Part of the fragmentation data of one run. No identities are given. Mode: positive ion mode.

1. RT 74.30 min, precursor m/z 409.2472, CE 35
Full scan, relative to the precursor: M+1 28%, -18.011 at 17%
strong (>30%): 321.322 391.225
medium (5-30%): 333.319 347.270 365.335 377.286
weak (<5%): 289.335 349.388 373.415

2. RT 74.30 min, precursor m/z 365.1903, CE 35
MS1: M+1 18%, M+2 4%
strong (>30%): 122.958
medium (5-30%): 243.129 244.221 275.153 347.128
weak (<5%): 123.931 276.276 321.352

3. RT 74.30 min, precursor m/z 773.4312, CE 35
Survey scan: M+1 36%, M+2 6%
strong (>30%): 273.772 328.172 371.410 495.675 521.449 567.089 625.528 653.791 671.945 694.916 704.552 707.649 722.587 727.547 730.775 737.458 738.112 745.476 755.107 755.792 756.563 759.549

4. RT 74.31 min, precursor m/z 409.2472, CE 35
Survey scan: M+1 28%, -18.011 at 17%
strong (>30%): 321.243 322.231 347.314 391.323 392.293
medium (5-30%): 289.177 333.342 334.360 348.386 349.302 365.297 366.269 373.269 374.213 377.301 378.265
weak (<5%): 291.257 319.262 331.200 351.409 359.371 360.408

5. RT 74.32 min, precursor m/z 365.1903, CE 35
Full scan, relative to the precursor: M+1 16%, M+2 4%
strong (>30%): 122.942 243.200
medium (5-30%): 275.210 321.253
weak (<5%): 122.009 277.330 346.656 347.406

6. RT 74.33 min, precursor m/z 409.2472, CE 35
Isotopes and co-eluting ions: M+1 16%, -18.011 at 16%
strong (>30%): 321.343 391.333
medium (5-30%): 333.281 347.415 365.279 377.348
weak (<5%): 289.313 349.294 359.367 373.332

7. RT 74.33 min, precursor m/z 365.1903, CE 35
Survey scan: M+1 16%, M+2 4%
strong (>30%): 122.950 243.126
medium (5-30%): 244.192 275.150 347.155
weak (<5%): 124.024 276.241 321.300 348.265

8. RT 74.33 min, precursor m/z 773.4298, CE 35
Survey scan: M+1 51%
strong (>30%): 746.059 755.596
medium (5-30%): 224.225 393.791 413.290 496.197 543.906 549.417 567.129 575.314 617.498 643.322 654.523 679.099 683.795 711.356 715.058 727.316 732.278 736.698 740.707 754.805

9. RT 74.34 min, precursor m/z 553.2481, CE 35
strong (>30%): 405.293
medium (5-30%): 423.268 477.319
weak (<5%): 181.025 404.241 535.458

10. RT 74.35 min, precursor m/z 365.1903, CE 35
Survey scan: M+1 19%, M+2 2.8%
strong (>30%): 122.929 243.206
medium (5-30%): 275.142 347.368
weak (<5%): 122.049 321.350 346.758

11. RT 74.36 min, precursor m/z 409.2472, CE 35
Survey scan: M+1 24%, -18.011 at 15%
strong (>30%): 321.224 391.357
medium (5-30%): 333.401 347.280 365.377 377.258
weak (<5%): 291.265 349.345 359.433 363.308 372.681

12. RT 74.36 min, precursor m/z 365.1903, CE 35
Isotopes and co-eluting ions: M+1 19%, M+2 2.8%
strong (>30%): 122.940
medium (5-30%): 243.149 244.231 275.145 347.149
weak (<5%): 124.000 276.192 321.291 348.320

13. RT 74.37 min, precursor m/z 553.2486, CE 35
strong (>30%): 405.266
medium (5-30%): 423.262 477.332
weak (<5%): 535.381

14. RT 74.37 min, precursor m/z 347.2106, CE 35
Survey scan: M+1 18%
strong (>30%): 285.208 301.168 329.172
medium (5-30%): 175.016 193.021 273.219 298.361
weak (<5%): 149.061 177.108 181.040 195.139 203.071 221.011 247.186 283.314 287.336 302.711 330.401

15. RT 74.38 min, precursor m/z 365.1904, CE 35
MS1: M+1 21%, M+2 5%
strong (>30%): 122.889 243.126
medium (5-30%): 275.132 321.286 347.154
weak (<5%): 277.288

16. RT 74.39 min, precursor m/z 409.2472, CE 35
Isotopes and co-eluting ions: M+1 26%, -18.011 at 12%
strong (>30%): 321.251 391.345
medium (5-30%): 333.318 347.258 364.815 365.432 373.350 377.366
weak (<5%): 289.245 349.298 363.108

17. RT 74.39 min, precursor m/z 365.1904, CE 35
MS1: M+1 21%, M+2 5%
strong (>30%): 122.951 243.151
medium (5-30%): 244.112 275.175 347.275
weak (<5%): 123.978 276.232 277.147 321.258 348.394

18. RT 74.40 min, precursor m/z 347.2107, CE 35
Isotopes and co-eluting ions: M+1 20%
strong (>30%): 285.260 301.211 329.218
medium (5-30%): 149.102 174.927 177.142 192.991 273.282 303.174
weak (<5%): 181.009 195.125 221.082 247.250 259.194 283.205 287.347 330.284

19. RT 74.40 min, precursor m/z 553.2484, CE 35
strong (>30%): 405.306
medium (5-30%): 423.309 477.315
weak (<5%): 181.023 311.272 365.166 422.693 535.537

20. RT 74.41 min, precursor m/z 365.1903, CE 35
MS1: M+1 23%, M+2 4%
strong (>30%): 123.024 243.199
medium (5-30%): 275.174 347.111
weak (<5%): 121.941 277.182 321.231

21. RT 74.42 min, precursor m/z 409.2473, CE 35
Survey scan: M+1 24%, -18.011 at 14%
strong (>30%): 321.249 391.363
medium (5-30%): 347.351 365.272
weak (<5%): 331.271 349.434 351.413 363.308 373.370 376.893

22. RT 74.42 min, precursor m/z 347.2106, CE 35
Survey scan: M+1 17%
strong (>30%): 285.234 301.176 329.239
medium (5-30%): 149.126 175.128 193.030 303.305
weak (<5%): 177.083 181.126 195.194 203.149 221.095 247.239 249.222 273.329 283.302 287.284 330.281

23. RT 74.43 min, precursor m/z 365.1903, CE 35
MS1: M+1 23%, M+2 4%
strong (>30%): 122.957
medium (5-30%): 243.153 244.224 275.114 276.162 347.152 348.203
weak (<5%): 123.960 277.266 321.302

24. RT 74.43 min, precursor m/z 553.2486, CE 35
strong (>30%): 405.243
medium (5-30%): 423.249 477.335
weak (<5%): 365.141 535.455

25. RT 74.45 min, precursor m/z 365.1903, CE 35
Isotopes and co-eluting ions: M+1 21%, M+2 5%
strong (>30%): 122.932 243.141
medium (5-30%): 275.236 321.366 347.231
weak (<5%): 277.144 319.173

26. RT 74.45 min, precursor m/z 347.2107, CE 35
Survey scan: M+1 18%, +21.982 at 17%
strong (>30%): 285.252 301.180 329.200
medium (5-30%): 149.050 193.130 273.309 303.303
weak (<5%): 175.122 177.042 181.139 195.132 221.098 247.264 259.274 283.341 287.327 298.363 330.260

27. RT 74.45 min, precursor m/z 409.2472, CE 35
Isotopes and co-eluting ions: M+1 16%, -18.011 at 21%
strong (>30%): 321.259 391.396
medium (5-30%): 333.385 365.427 373.305 377.404
weak (<5%): 289.294 293.326 349.209 351.330 359.144 363.256

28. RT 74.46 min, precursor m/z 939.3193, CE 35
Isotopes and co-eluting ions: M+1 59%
strong (>30%): 755.258 772.481 808.291 809.316 873.587 921.020 921.802
medium (5-30%): 341.103 559.160 606.569 625.623 636.407 647.851 652.044 714.506 719.466 747.488 770.455 801.171 810.110 882.275 895.563

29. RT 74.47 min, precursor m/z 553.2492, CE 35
strong (>30%): 405.278
medium (5-30%): 365.188 423.177 477.230
weak (<5%): 311.225 535.375

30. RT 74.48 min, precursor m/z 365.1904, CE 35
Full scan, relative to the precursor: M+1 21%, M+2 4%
strong (>30%): 122.919 243.210
medium (5-30%): 275.240 321.315 347.229
weak (<5%): 277.240 329.244 333.387 346.391

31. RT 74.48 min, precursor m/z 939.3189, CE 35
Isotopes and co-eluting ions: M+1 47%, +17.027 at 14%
strong (>30%): 465.413 489.482 605.350 610.310 631.363 635.328 709.329 749.287 758.757 772.274 790.719 791.416 808.478 874.576 880.997 897.235 907.508 920.439 921.917
medium (5-30%): 710.073 757.467 821.338

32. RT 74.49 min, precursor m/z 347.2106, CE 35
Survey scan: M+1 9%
strong (>30%): 301.198 329.206
medium (5-30%): 148.971 175.019 193.056 273.206 284.788 303.270
weak (<5%): 177.138 181.158 195.090 221.080 247.186 283.268 287.319 330.274

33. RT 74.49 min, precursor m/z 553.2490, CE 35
strong (>30%): 405.251
medium (5-30%): 365.213 423.092 477.383
weak (<5%): 181.060 189.137 243.199 275.239 311.074 535.638

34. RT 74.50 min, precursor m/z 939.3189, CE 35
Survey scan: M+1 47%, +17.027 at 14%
strong (>30%): 635.337 773.550 791.516 822.398 921.309
medium (5-30%): 386.902 469.882 497.279 679.222 680.705 723.065 746.779 755.329 800.109 810.232 861.841 875.505 903.356 911.895 922.080 922.866 927.676

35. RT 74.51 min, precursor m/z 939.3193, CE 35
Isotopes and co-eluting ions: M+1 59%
strong (>30%): 772.435 791.399 808.510 818.131 820.310 895.627 903.613 920.623
medium (5-30%): 493.346 500.543 555.377 560.939 589.407 645.498 754.189 755.559 782.647 805.018 809.863 879.660 894.808 907.315

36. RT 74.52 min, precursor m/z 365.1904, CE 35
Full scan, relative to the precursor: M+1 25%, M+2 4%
strong (>30%): 122.914 243.176
medium (5-30%): 275.137 321.359 347.431
weak (<5%): 277.257 287.274 319.287 333.361

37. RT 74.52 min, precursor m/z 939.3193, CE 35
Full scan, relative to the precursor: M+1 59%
strong (>30%): 635.328 773.346 921.707
medium (5-30%): 387.324 439.402 491.567 542.498 601.484 618.235 720.592 741.608 755.509 759.160 772.579 800.823 802.435 808.942 879.649 885.080 919.344 922.546 924.332

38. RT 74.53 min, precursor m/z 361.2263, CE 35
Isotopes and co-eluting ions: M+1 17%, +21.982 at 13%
strong (>30%): 301.170 343.244
medium (5-30%): 149.044 207.111 273.243 283.312 325.261
weak (<5%): 173.108 175.048 189.127 191.088 193.114 195.202 209.252 217.191 231.199 277.177 289.110 297.308 315.338 344.345

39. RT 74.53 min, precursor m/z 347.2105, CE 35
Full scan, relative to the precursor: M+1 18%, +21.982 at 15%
strong (>30%): 285.225 301.184 329.288
medium (5-30%): 149.040 175.052 177.075 193.041 221.168 303.273
weak (<5%): 181.069 194.158 195.141 203.034 231.267 247.210 259.258 283.336 287.265 311.018 330.271

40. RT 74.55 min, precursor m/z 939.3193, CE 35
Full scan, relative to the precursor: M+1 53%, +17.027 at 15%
strong (>30%): 772.310
medium (5-30%): 347.321 417.224 549.039 577.336 647.184 653.235 661.377 679.314 739.408 750.006 783.832 790.411 808.470 868.042 882.545 894.985 902.623 906.913 908.212 920.542 921.835

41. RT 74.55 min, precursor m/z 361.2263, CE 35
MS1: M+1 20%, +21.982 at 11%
strong (>30%): 301.208 343.265
medium (5-30%): 149.136 195.179 207.057 273.201 283.196 315.323 325.364
weak (<5%): 173.035 175.029 189.083 191.127 193.131 209.125 217.184 231.228 259.203 277.288 289.290 297.223 344.325

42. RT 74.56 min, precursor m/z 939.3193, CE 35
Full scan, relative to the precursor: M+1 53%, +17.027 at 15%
strong (>30%): 635.313 755.309
medium (5-30%): 546.475 645.303 652.947 668.834 677.115 772.260 773.132 791.727 800.686 863.886 893.443 922.322
weak (<5%): 452.456 529.431 593.339 663.482 783.071 801.493 877.475 879.127

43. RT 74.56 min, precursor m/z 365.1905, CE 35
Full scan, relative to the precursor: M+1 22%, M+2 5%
strong (>30%): 122.951 243.226
medium (5-30%): 275.187 287.258 321.280 329.334 346.671 347.351
weak (<5%): 122.087 277.327 319.274 333.396

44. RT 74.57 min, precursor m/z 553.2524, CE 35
strong (>30%): 405.345
medium (5-30%): 365.312 423.095 477.300
weak (<5%): 171.096 189.145 243.164 277.138 311.192 364.711 535.373

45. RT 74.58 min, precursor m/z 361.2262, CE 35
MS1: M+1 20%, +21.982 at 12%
strong (>30%): 301.266 343.238
medium (5-30%): 149.064 206.994 273.214 283.295 315.217
weak (<5%): 173.102 175.034 189.180 191.151 193.174 195.168 209.166 217.182 259.280 277.259 289.335 297.229 344.315

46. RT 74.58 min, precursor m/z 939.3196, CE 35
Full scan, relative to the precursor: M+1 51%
strong (>30%): 772.354
medium (5-30%): 413.741 466.327 592.194 651.500 660.968 744.772 770.281 791.465 799.093 800.420 808.642 895.589 902.666 906.436 919.754 921.546
weak (<5%): 566.336 575.551 638.387 755.485 826.014

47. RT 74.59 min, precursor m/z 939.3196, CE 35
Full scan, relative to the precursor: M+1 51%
strong (>30%): 635.404 772.984 773.588 921.677
medium (5-30%): 309.254 647.479 653.928 663.282 675.088 755.616 782.651 799.511 801.041 810.115 819.354 822.524
weak (<5%): 749.076 820.106 865.970 879.616 910.070 922.594

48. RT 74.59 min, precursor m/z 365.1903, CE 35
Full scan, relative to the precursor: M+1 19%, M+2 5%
strong (>30%): 122.932 243.228
medium (5-30%): 275.136 287.320 329.363 346.400 347.345
weak (<5%): 176.910 207.154 245.124 277.258 319.020 320.700 333.249

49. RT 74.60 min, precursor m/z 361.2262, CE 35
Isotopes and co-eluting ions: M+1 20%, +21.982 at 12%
strong (>30%): 273.242 301.232 343.283 344.322
medium (5-30%): 148.999 189.103 191.171 207.057 274.239 277.287 283.235 302.244 315.390 325.243
weak (<5%): 173.075 193.120 195.081 217.244 259.236 289.250 297.188 326.202

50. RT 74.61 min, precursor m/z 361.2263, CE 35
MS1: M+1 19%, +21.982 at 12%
strong (>30%): 301.190 343.259
medium (5-30%): 149.037 195.068 207.120 273.198 283.269
weak (<5%): 173.071 175.136 189.013 191.070 193.154 217.174 231.251 259.214 277.239 289.329 297.324 315.213 344.387

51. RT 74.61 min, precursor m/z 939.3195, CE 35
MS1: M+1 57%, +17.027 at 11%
strong (>30%): 772.313 920.540
medium (5-30%): 499.371 548.097 559.341 577.512 578.400 733.650 748.827 755.267 773.289 790.533 807.621 809.650 831.528 849.782 902.288 903.514 904.392 907.029 911.515 930.607

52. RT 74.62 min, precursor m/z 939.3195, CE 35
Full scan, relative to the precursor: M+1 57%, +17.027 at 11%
strong (>30%): 635.403
medium (5-30%): 281.098 573.239 663.014 679.849 755.484 765.345 772.798 773.516 791.309 800.658 809.584 903.604 912.196 914.379 921.460
weak (<5%): 556.873 648.998 822.648 869.230 893.420 896.835

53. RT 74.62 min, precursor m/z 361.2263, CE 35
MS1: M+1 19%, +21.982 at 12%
strong (>30%): 273.247 301.234 343.284
medium (5-30%): 149.016 173.113 191.094 195.120 207.087 274.289 283.218 302.239 315.283 325.254 344.386
weak (<5%): 175.117 189.057 193.137 231.185 277.308 289.300 297.355 326.370

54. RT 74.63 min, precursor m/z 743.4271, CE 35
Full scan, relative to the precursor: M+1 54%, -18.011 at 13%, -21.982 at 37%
strong (>30%): 383.326
medium (5-30%): 382.323 724.499 725.519
weak (<5%): 407.228 485.521 673.031 683.652

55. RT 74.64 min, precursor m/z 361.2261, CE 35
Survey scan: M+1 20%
strong (>30%): 301.239 343.286
medium (5-30%): 149.023 207.029 273.240 283.244 325.301
weak (<5%): 173.149 189.035 191.149 193.049 195.192 231.179 259.218 277.288 289.207 297.263 315.298 342.354

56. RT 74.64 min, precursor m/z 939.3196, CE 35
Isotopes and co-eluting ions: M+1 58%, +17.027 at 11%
strong (>30%): 772.357 920.614
medium (5-30%): 396.324 519.456 562.341 577.718 593.312 605.328 613.084 652.108 679.121 726.534 750.647 791.400 808.299 824.550 861.562 903.463 906.466
weak (<5%): 486.139 664.677 691.553

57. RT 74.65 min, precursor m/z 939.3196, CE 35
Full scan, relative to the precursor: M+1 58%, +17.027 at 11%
strong (>30%): 635.415 773.185
medium (5-30%): 609.004 755.322 773.950 800.484 801.348
weak (<5%): 362.418 643.201 655.418 745.178 756.138 790.918 791.626 821.649 841.529 875.725 885.820 895.500 907.393 912.594 922.532

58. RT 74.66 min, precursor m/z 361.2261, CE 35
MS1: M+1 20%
strong (>30%): 273.226 301.274 343.285 344.326
medium (5-30%): 149.095 189.097 191.155 195.053 207.111 274.265 277.131 283.168 302.268 315.312 325.309
weak (<5%): 173.138 175.167 193.171 217.216 231.139 259.207 297.292

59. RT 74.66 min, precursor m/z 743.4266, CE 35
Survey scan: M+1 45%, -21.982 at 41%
strong (>30%): 383.452
medium (5-30%): 382.820 724.829 725.553
weak (<5%): 406.327 407.342 485.322 683.596 713.992

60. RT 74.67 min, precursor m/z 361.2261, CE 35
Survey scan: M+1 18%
strong (>30%): 301.203 343.215
medium (5-30%): 148.981 189.106 195.166 207.185 273.189 283.246 325.222
weak (<5%): 173.054 175.041 191.159 193.139 217.099 231.115 259.161 277.277 289.235 297.271 315.333

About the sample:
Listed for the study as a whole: Petroselinum crispum, blank sample
Instrument: LTQ-FT (Thermo Fisher Scientific)
Sample: tissue: root; cultivar: Paramount; treatment: cultivation shelf grown, 15N labeled; organism: Petroselinum crispum
Title: LC-MS analysis of parsley
